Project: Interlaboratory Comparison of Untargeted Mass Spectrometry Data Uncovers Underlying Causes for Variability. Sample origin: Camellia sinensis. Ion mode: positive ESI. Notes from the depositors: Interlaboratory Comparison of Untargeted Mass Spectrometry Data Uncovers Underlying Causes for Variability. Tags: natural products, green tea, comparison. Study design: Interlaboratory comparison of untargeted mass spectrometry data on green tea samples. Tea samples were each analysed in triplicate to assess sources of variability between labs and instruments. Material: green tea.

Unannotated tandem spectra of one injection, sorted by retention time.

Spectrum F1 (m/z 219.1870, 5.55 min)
**strong (over 30%)** 136.931 / 178.124 / 203.143
**medium (5 to 30%)** 92.050 / 119.049 / 135.047 / 142.068 / 162.138 / 163.041 / 175.150 / 178.112 / 204.152
**weak (up to 5%)** 118.921 / 119.059

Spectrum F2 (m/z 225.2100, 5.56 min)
**strong (over 30%)** 100.113 / 143.119
**medium (5 to 30%)** 83.086 / 93.070 / 101.116 / 101.950 / 121.066 / 165.055
**weak (up to 5%)** 61.039 / 166.060

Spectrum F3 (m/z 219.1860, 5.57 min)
**strong (over 30%)** 92.052 / 119.048 / 136.932 / 163.039 / 178.122 / 203.144
**medium (5 to 30%)** 118.925 / 119.086 / 128.061 / 142.065 / 153.016 / 204.143 / 207.031 / 207.092

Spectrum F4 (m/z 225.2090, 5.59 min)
**strong (over 30%)** 100.113 / 101.950 / 143.118 / 165.055
**medium (5 to 30%)** 61.040 / 83.086 / 93.070 / 101.117 / 121.064 / 142.976 / 166.058
**weak (up to 5%)** 57.033 / 79.055 / 122.070

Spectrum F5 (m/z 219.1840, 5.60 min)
**strong (over 30%)** 119.048 / 136.932 / 163.040 / 178.122 / 203.142
**medium (5 to 30%)** 91.055 / 117.074 / 119.059 / 128.065 / 136.942 / 143.073 / 163.051 / 179.125 / 204.140

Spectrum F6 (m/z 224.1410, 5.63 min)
**strong (over 30%)** 100.113 / 101.951 / 165.056
**medium (5 to 30%)** 79.056 / 93.070 / 119.049 / 121.066 / 143.118 / 166.058
**weak (up to 5%)** 91.054 / 99.970 / 182.959

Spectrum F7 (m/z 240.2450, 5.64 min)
**strong (over 30%)** 72.045 / 112.957 / 114.957 / 130.972 / 131.078 / 148.041 / 160.952 / 183.185 / 184.175 / 199.065
**medium (5 to 30%)** 95.085 / 161.096 / 168.032 / 200.921

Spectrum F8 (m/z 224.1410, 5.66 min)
**strong (over 30%)** 93.070 / 121.066 / 165.055
**medium (5 to 30%)** 79.056 / 97.970 / 100.114 / 101.951 / 119.049 / 166.058
**weak (up to 5%)** 142.981

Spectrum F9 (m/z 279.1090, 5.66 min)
**strong (over 30%)** 95.088 / 146.111 / 156.885 / 156.897 / 161.066 / 164.084 / 197.920 / 201.050 / 203.045 / 213.005 / 237.159 / 238.171 / 239.082 / 247.204

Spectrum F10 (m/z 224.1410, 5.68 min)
**strong (over 30%)** 93.070 / 101.951 / 121.065 / 165.055
**medium (5 to 30%)** 79.055 / 100.113 / 119.050 / 141.937 / 142.978 / 166.058
**weak (up to 5%)** 58.066 / 77.040 / 83.086 / 94.072

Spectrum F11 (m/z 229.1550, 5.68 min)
**strong (over 30%)** 101.965 / 105.945 / 117.029 / 128.037 / 135.043 / 140.074 / 147.041 / 150.905 / 161.100 / 173.923 / 178.075 / 195.077 / 201.985 / 214.048

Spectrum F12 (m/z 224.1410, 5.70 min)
**strong (over 30%)** 93.070 / 101.951 / 165.056
**medium (5 to 30%)** 58.067 / 79.054 / 100.114 / 121.065 / 142.977 / 143.119 / 166.058
**weak (up to 5%)** 119.049

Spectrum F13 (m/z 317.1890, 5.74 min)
**strong (over 30%)** 137.060 / 139.041 / 179.069 / 219.175
**medium (5 to 30%)** 95.091 / 100.113 / 136.930 / 149.060 / 179.079 / 183.171 / 184.172 / 233.064 / 236.864 / 273.229

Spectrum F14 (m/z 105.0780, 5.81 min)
**strong (over 30%)** 77.039 / 79.054 / 103.056
**medium (5 to 30%)** 65.039 / 66.039 / 80.048 / 80.055 / 81.054
**weak (up to 5%)** 64.023 / 67.053

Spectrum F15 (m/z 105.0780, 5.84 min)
**strong (over 30%)** 79.055 / 103.060
**medium (5 to 30%)** 64.017 / 66.035 / 85.007 / 88.080

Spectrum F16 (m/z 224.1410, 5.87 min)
**strong (over 30%)** 101.951 / 165.055
**medium (5 to 30%)** 79.054 / 93.070 / 100.115 / 121.064 / 142.976 / 166.058
**weak (up to 5%)** 60.080

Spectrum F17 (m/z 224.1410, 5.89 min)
**strong (over 30%)** 165.055
**medium (5 to 30%)** 58.065 / 79.056 / 93.070 / 100.112 / 101.950 / 121.065 / 142.979 / 166.062

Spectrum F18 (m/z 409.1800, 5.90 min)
**strong (over 30%)** 129.053 / 185.010 / 257.052 / 301.137 / 371.172 / 393.199
**medium (5 to 30%)** 168.014 / 182.083 / 269.042 / 285.145 / 299.898 / 310.272 / 345.272 / 352.136

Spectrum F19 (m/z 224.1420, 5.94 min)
**strong (over 30%)** 93.070 / 101.951 / 121.065 / 165.056
**medium (5 to 30%)** 79.054 / 99.967 / 100.113 / 166.058
**weak (up to 5%)** 58.064 / 182.963

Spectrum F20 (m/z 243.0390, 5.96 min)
**strong (over 30%)** 72.045 / 153.979 / 162.078 / 179.065
**medium (5 to 30%)** 76.022 / 124.087 / 133.052 / 136.025 / 149.032 / 163.084 / 164.041 / 178.057 / 195.057 / 197.964

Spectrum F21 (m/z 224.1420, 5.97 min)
**strong (over 30%)** 93.070 / 101.951 / 121.065 / 165.055
**medium (5 to 30%)** 79.053 / 100.113 / 122.068 / 143.119 / 166.059
**weak (up to 5%)** 58.065 / 119.049 / 142.976

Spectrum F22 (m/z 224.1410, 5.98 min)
**strong (over 30%)** 93.070 / 101.950 / 165.056
**medium (5 to 30%)** 79.053 / 100.114 / 121.065 / 142.976 / 166.060
**weak (up to 5%)** 58.066 / 91.054 / 119.049 / 137.963

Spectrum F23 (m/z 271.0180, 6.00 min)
**strong (over 30%)** 72.044
**medium (5 to 30%)** 165.979 / 225.946
**weak (up to 5%)** 73.047

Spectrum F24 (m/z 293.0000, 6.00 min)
**strong (over 30%)** 96.089 / 119.050 / 127.009 / 142.074 / 148.061 / 157.098 / 157.109 / 158.104 / 173.965 / 251.051 / 256.259 / 275.198 / 276.043 / 277.208

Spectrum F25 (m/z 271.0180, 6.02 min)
**strong (over 30%)** 72.044
**medium (5 to 30%)** 165.979 / 225.945
**weak (up to 5%)** 73.047

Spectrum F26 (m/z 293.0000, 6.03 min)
**strong (over 30%)** 157.103
**medium (5 to 30%)** 99.045 / 107.053 / 119.048 / 135.120 / 142.079 / 158.106 / 238.751 / 247.144 / 251.045 / 256.270 / 275.205 / 277.210 / 279.232

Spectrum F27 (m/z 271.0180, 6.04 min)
**strong (over 30%)** 72.045
**medium (5 to 30%)** 165.980 / 225.945

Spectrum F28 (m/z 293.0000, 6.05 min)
**strong (over 30%)** 60.026 / 137.059 / 181.059 / 277.215
**medium (5 to 30%)** 67.058 / 111.116 / 119.053 / 123.039 / 141.085 / 157.107 / 212.036 / 233.068 / 256.264 / 278.219

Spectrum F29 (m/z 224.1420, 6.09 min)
**strong (over 30%)** 93.071 / 101.950 / 121.065 / 165.056
**medium (5 to 30%)** 60.081 / 79.054 / 100.112 / 166.061
**weak (up to 5%)** 91.056 / 94.074

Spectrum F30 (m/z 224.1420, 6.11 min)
**strong (over 30%)** 93.071 / 101.951 / 165.056
**medium (5 to 30%)** 79.054 / 100.113 / 121.064 / 166.060
**weak (up to 5%)** 182.963

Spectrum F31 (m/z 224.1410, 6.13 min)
**strong (over 30%)** 93.070 / 101.951 / 121.065 / 165.055
**medium (5 to 30%)** 79.054 / 100.112 / 119.050 / 122.068 / 166.058
**weak (up to 5%)** 91.055

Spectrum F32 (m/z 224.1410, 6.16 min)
**strong (over 30%)** 93.070 / 101.950 / 121.066 / 165.055
**medium (5 to 30%)** 79.056 / 142.979 / 166.058
**weak (up to 5%)** 91.054 / 119.048

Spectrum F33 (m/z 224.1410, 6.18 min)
**strong (over 30%)** 101.951 / 121.065 / 165.055
**medium (5 to 30%)** 79.054 / 93.071 / 100.111 / 142.976 / 166.060
**weak (up to 5%)** 58.066 / 94.074 / 137.964

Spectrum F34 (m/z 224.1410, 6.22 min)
**strong (over 30%)** 93.070 / 165.055
**medium (5 to 30%)** 100.113 / 101.950 / 119.051 / 121.066 / 166.058
**weak (up to 5%)** 79.055

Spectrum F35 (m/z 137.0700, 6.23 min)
**strong (over 30%)** 77.039 / 91.054 / 93.071 / 98.961 / 98.984
**medium (5 to 30%)** 80.973 / 97.041 / 119.050
**weak (up to 5%)** 94.068 / 108.053

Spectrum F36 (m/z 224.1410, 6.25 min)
**strong (over 30%)** 93.070 / 101.950 / 121.066 / 165.055
**medium (5 to 30%)** 79.055 / 100.113 / 119.050 / 122.066 / 137.964 / 138.970 / 166.059
**weak (up to 5%)** 58.064 / 142.975

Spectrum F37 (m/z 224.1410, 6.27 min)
**strong (over 30%)** 93.071 / 121.065 / 165.055
**medium (5 to 30%)** 100.109 / 101.951 / 119.049 / 166.057

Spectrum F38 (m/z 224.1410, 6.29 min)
**strong (over 30%)** 165.055
**medium (5 to 30%)** 79.057 / 93.071 / 100.113 / 101.951 / 119.049 / 121.065 / 166.059

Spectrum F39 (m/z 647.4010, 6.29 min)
**strong (over 30%)** 453.337 / 454.339
**medium (5 to 30%)** 455.338

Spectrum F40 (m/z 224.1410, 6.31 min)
**strong (over 30%)** 93.070 / 101.951 / 165.056
**medium (5 to 30%)** 79.055 / 100.113 / 119.049 / 121.066 / 137.965 / 142.979 / 166.058

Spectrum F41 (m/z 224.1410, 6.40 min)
**strong (over 30%)** 93.071 / 165.055
**medium (5 to 30%)** 79.055 / 101.950 / 121.065 / 166.060
**weak (up to 5%)** 119.050

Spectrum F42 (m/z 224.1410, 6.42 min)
**strong (over 30%)** 93.071 / 101.950 / 165.056
**medium (5 to 30%)** 58.064 / 79.055 / 121.065 / 166.058

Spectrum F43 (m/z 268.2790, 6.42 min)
**strong (over 30%)** 109.100 / 119.053
**medium (5 to 30%)** 57.068 / 67.049 / 113.064 / 119.045 / 138.097 / 143.122 / 173.132 / 212.065 / 228.131 / 228.231 / 229.103 / 251.211

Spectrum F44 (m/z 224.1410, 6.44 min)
**strong (over 30%)** 93.070 / 101.951 / 121.066 / 165.055
**medium (5 to 30%)** 60.081 / 79.054 / 94.073 / 119.050 / 166.059
**weak (up to 5%)** 99.969 / 100.112

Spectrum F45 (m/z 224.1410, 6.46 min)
**strong (over 30%)** 93.070 / 165.055
**medium (5 to 30%)** 101.951 / 121.065 / 166.060
**weak (up to 5%)** 79.055

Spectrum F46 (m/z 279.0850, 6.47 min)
**strong (over 30%)** 156.889 / 201.043 / 237.994
**medium (5 to 30%)** 57.067 / 81.070 / 95.085 / 109.099 / 147.114 / 167.140 / 195.927 / 197.937 / 217.096 / 239.084 / 240.108

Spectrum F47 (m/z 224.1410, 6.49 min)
**strong (over 30%)** 93.070 / 121.065 / 165.055
**medium (5 to 30%)** 79.054 / 101.950 / 119.048 / 166.060

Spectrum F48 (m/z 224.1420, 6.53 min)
**strong (over 30%)** 121.065 / 165.056
**medium (5 to 30%)** 79.055 / 93.070 / 100.114 / 101.950 / 142.976 / 166.060
**weak (up to 5%)** 137.966

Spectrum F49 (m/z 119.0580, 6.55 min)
**strong (over 30%)** 91.055
**medium (5 to 30%)** 58.064 / 65.040 / 77.039 / 92.054 / 92.063

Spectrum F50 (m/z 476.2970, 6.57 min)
**strong (over 30%)** 335.258
**medium (5 to 30%)** 304.261 / 336.260 / 458.264
**weak (up to 5%)** 216.061 / 261.219

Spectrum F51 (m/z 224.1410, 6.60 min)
**strong (over 30%)** 93.069 / 101.950 / 121.066 / 165.055
**medium (5 to 30%)** 79.055 / 99.971 / 100.112 / 119.050 / 142.977 / 166.057 / 166.068
**weak (up to 5%)** 94.074 / 122.069 / 138.971

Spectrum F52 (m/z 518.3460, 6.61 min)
**strong (over 30%)** 104.108 / 184.074
**medium (5 to 30%)** 185.077 / 500.314 / 501.319

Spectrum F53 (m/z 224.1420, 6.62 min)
**strong (over 30%)** 93.070 / 121.065 / 165.055
**medium (5 to 30%)** 79.054 / 100.114 / 101.950 / 141.935 / 142.978 / 166.058 / 182.959

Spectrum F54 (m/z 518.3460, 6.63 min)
**strong (over 30%)** 104.108 / 184.074
**medium (5 to 30%)** 185.076 / 500.312 / 501.316

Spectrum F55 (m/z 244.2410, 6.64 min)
**strong (over 30%)** 62.060 / 227.201
**medium (5 to 30%)** 57.070 / 71.086 / 83.086 / 85.101 / 95.086 / 109.102 / 124.087 / 183.175 / 226.215 / 228.206

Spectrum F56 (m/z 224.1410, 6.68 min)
**strong (over 30%)** 101.951 / 165.055
**medium (5 to 30%)** 79.055 / 93.070 / 100.114 / 119.049 / 121.064 / 142.978 / 166.058

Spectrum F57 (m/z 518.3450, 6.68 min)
**strong (over 30%)** 104.108 / 184.075
**medium (5 to 30%)** 88.039 / 106.049 / 124.999 / 335.259 / 437.249 / 500.294 / 500.322
**weak (up to 5%)** 185.075 / 501.346

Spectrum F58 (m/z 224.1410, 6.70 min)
**strong (over 30%)** 165.055
**medium (5 to 30%)** 79.055 / 93.070 / 100.112 / 101.950 / 121.064 / 166.059
**weak (up to 5%)** 142.978

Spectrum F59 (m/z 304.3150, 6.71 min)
**strong (over 30%)** 91.056 / 212.235
**medium (5 to 30%)** 58.061 / 137.054 / 137.066 / 139.039 / 213.243 / 293.084

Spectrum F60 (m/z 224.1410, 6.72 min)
**strong (over 30%)** 93.069 / 165.056
**medium (5 to 30%)** 79.054 / 94.075 / 101.950 / 121.066 / 166.061
**weak (up to 5%)** 91.056 / 99.971 / 137.965
